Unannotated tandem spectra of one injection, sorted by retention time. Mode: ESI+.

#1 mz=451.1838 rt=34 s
"m/z","relative abundance"
"84.082","73"
"127.124","52"
"138.056","69"
"140.068","156"
"152.073","55"
"165.068","66"
"166.052","119"
"180.066","257"
"196.063","52"
"197.092","1000"
"198.095","132"
"255.020","26"
"265.081","125"
"297.031","25"

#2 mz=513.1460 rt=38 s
"m/z","relative abundance"
"112.038","225"
"140.070","55"
"164.081","156"
"188.033","155"
"204.063","803"
"205.069","52"
"259.046","735"
"259.073","741"
"260.076","58"
"261.062","200"
"277.079","1000"
"278.087","140"
"303.063","53"
"303.131","493"

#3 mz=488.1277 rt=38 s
"m/z","relative abundance"
"94.027","88"
"112.037","379"
"160.039","26"
"161.023","73"
"188.032","112"
"204.063","1000"
"205.067","110"
"229.062","76"
"234.041","27"
"247.069","161"
"259.069","363"
"260.073","42"
"277.079","873"
"278.083","106"

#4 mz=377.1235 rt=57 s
"m/z","relative abundance"
"85.029","47"
"96.045","40"
"140.070","49"
"147.044","79"
"152.034","374"
"156.102","75"
"163.039","67"
"169.028","47"
"180.029","1000"
"181.033","82"
"198.040","250"
"199.063","53"
"215.053","65"
"233.027","117"

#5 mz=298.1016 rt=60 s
"m/z","relative abundance"
"88.039","67"
"136.062","582"
"137.066","31"
"138.055","44"
"166.050","1000"
"167.053","102"
"192.066","69"
"235.071","42"
"281.081","20"
"298.101","20"

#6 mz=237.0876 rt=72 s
"m/z","relative abundance"
"84.960","125"
"90.977","81"
"121.066","250"
"149.061","87"
"150.057","101"
"166.052","317"
"172.955","103"
"177.057","247"
"180.103","220"
"183.914","142"
"196.063","83"
"201.923","83"
"213.923","531"
"237.087","1000"

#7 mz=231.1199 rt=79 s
"m/z","relative abundance"
"84.960","120"
"86.097","78"
"102.971","23"
"125.097","23"
"158.930","69"
"166.983","26"
"173.023","33"
"174.130","60"
"176.939","152"
"191.034","36"
"204.936","137"
"208.956","120"
"222.947","69"
"231.120","1000"

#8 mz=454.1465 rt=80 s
"m/z","relative abundance"
"120.082","35"
"138.057","65"
"166.031","34"
"166.052","77"
"169.063","63"
"289.102","617"
"290.111","160"
"300.033","34"
"315.084","38"
"328.007","36"
"336.234","40"
"357.258","35"
"413.272","40"
"454.145","1000"

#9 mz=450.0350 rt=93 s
"m/z","relative abundance"
"158.999","70"
"163.039","205"
"177.009","28"
"184.976","219"
"202.986","305"
"211.029","41"
"237.007","311"
"255.018","1000"
"256.021","100"
"273.028","724"
"274.036","78"
"321.028","182"
"339.040","136"
"365.026","59"

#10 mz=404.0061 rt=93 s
"m/z","relative abundance"
"138.057","255"
"163.039","1000"
"164.044","60"
"166.050","689"
"184.978","98"
"202.989","153"
"234.969","365"
"237.011","103"
"239.106","60"
"244.061","63"
"252.979","347"
"255.018","235"
"270.989","297"
"273.028","192"

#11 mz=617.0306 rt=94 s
"m/z","relative abundance"
"131.001","218"
"132.982","131"
"150.991","350"
"158.997","183"
"163.039","1000"
"177.007","241"
"208.997","145"
"220.997","232"
"237.007","670"
"255.017","287"
"264.986","423"
"282.997","160"
"436.986","157"
"454.998","692"

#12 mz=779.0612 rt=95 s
"m/z","relative abundance"
"150.992","124"
"158.996","121"
"163.039","1000"
"164.042","113"
"177.007","120"
"218.997","176"
"237.007","853"
"238.010","102"
"255.017","299"
"264.987","143"
"273.028","128"
"409.009","109"
"436.988","106"
"454.998","374"

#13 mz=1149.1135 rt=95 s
"m/z","relative abundance"
"145.028","110"
"158.996","88"
"163.039","1000"
"164.042","112"
"177.007","80"
"218.997","74"
"237.007","643"
"255.018","225"
"264.986","104"
"273.028","85"
"409.008","116"
"436.988","102"
"454.998","461"
"456.006","74"

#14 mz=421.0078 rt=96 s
"m/z","relative abundance"
"163.039","160"
"197.095","88"
"205.966","118"
"223.977","108"
"251.971","443"
"265.950","118"
"269.982","1000"
"270.990","106"
"311.991","162"
"317.982","223"
"335.993","382"
"354.003","294"
"361.972","278"
"379.983","155"

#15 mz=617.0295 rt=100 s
"m/z","relative abundance"
"131.003","177"
"132.982","125"
"150.991","286"
"158.999","195"
"163.039","1000"
"177.010","199"
"209.000","132"
"220.997","242"
"237.007","542"
"255.017","204"
"264.987","327"
"283.002","180"
"436.995","130"
"454.998","696"

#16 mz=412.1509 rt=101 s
"m/z","relative abundance"
"136.062","551"
"160.076","695"
"162.041","419"
"174.081","367"
"176.032","284"
"185.042","997"
"247.108","1000"
"248.112","215"
"264.018","472"
"281.098","413"
"282.028","276"
"306.028","219"
"366.050","324"
"412.152","190"

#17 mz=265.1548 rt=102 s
"m/z","relative abundance"
"120.081","255"
"121.065","79"
"145.028","182"
"166.050","684"
"166.089","83"
"167.054","63"
"177.055","1000"
"178.059","127"
"178.089","80"
"219.114","68"
"219.149","157"
"221.092","80"
"248.129","88"
"265.159","698"

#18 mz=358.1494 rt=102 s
"m/z","relative abundance"
"84.045","44"
"85.029","59"
"138.057","43"
"163.039","245"
"164.043","174"
"165.046","176"
"166.051","82"
"178.050","225"
"194.045","228"
"195.051","66"
"196.094","1000"
"197.098","109"
"275.107","54"
"358.147","245"

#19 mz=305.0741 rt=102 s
"m/z","relative abundance"
"100.991","218"
"114.091","690"
"119.003","197"
"132.981","305"
"140.032","276"
"150.991","1000"
"169.002","247"
"177.010","148"
"221.000","220"
"246.980","129"
"264.986","729"
"282.996","494"
"287.063","326"
"305.075","356"

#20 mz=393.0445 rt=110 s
"m/z","relative abundance"
"84.081","130"
"145.030","62"
"147.046","39"
"149.023","186"
"150.027","102"
"163.039","580"
"164.044","56"
"178.050","122"
"185.021","140"
"230.990","54"
"231.011","1000"
"232.018","70"
"233.096","64"
"393.049","54"

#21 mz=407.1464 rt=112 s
"m/z","relative abundance"
"147.044","124"
"150.057","109"
"159.086","77"
"162.022","287"
"177.054","66"
"178.050","1000"
"179.036","193"
"179.056","109"
"199.037","91"
"209.117","110"
"258.077","73"
"262.110","80"
"318.097","243"
"331.092","66"

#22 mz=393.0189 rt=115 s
"m/z","relative abundance"
"119.049","191"
"127.052","95"
"137.061","99"
"138.055","91"
"147.044","1000"
"148.048","71"
"149.023","171"
"150.027","107"
"166.050","213"
"179.109","105"
"194.045","99"
"197.117","80"
"233.092","93"
"320.093","72"

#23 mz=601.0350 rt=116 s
"m/z","relative abundance"
"119.049","103"
"131.002","172"
"147.044","1000"
"148.047","92"
"149.012","120"
"150.991","195"
"158.997","170"
"177.007","187"
"239.024","199"
"257.033","106"
"264.986","271"
"282.997","103"
"436.987","92"
"454.998","293"

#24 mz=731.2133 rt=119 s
"m/z","relative abundance"
"150.055","107"
"166.050","172"
"178.050","1000"
"179.053","95"
"194.045","205"
"195.048","23"
"196.061","254"
"197.064","25"
"212.055","66"

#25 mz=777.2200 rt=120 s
"m/z","relative abundance"
"110.060","43"
"137.047","47"
"153.054","52"
"166.050","856"
"167.053","77"
"181.037","112"
"194.045","1000"
"195.048","108"
"196.061","562"
"197.064","61"
"212.055","380"
"224.056","943"
"225.059","125"
"242.066","214"

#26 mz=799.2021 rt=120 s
"m/z","relative abundance"
"185.042","802"
"186.046","59"
"191.055","139"
"203.053","186"
"209.985","28"
"218.042","35"
"231.048","498"
"232.051","42"
"246.037","30"
"396.090","140"
"409.098","34"
"426.101","1000"
"427.104","198"
"495.083","36"

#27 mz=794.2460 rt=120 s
"m/z","relative abundance"
"85.029","33"
"137.047","33"
"153.054","46"
"166.050","179"
"181.037","112"
"194.045","193"
"196.060","614"
"197.064","63"
"212.055","127"
"224.055","1000"
"225.059","128"
"242.066","505"
"243.069","62"
"447.347","20"

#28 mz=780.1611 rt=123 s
"m/z","relative abundance"
"145.030","61"
"166.050","64"
"177.055","233"
"185.042","1000"
"186.049","57"
"194.045","105"
"199.037","140"
"203.052","176"
"231.015","55"
"231.048","641"
"232.051","53"
"396.090","875"
"397.094","168"
"407.059","44"

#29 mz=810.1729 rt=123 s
"m/z","relative abundance"
"145.028","139"
"166.050","90"
"177.055","439"
"185.042","588"
"186.048","55"
"191.056","169"
"203.053","132"
"218.046","49"
"231.048","380"
"266.986","64"
"409.106","55"
"426.044","51"
"426.101","1000"
"427.104","195"

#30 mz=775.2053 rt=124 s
"m/z","relative abundance"
"123.045","36"
"145.030","48"
"166.050","858"
"167.056","44"
"177.055","252"
"178.060","31"
"181.039","35"
"194.045","1000"
"195.048","91"
"196.061","163"
"212.055","530"
"213.061","35"
"224.055","238"
"242.067","70"

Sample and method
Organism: Zea mays
MS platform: Q-Exactive
Preparation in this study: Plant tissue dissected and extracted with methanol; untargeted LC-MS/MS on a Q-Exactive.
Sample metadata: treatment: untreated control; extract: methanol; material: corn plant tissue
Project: Corn-Bacillus Interaction V
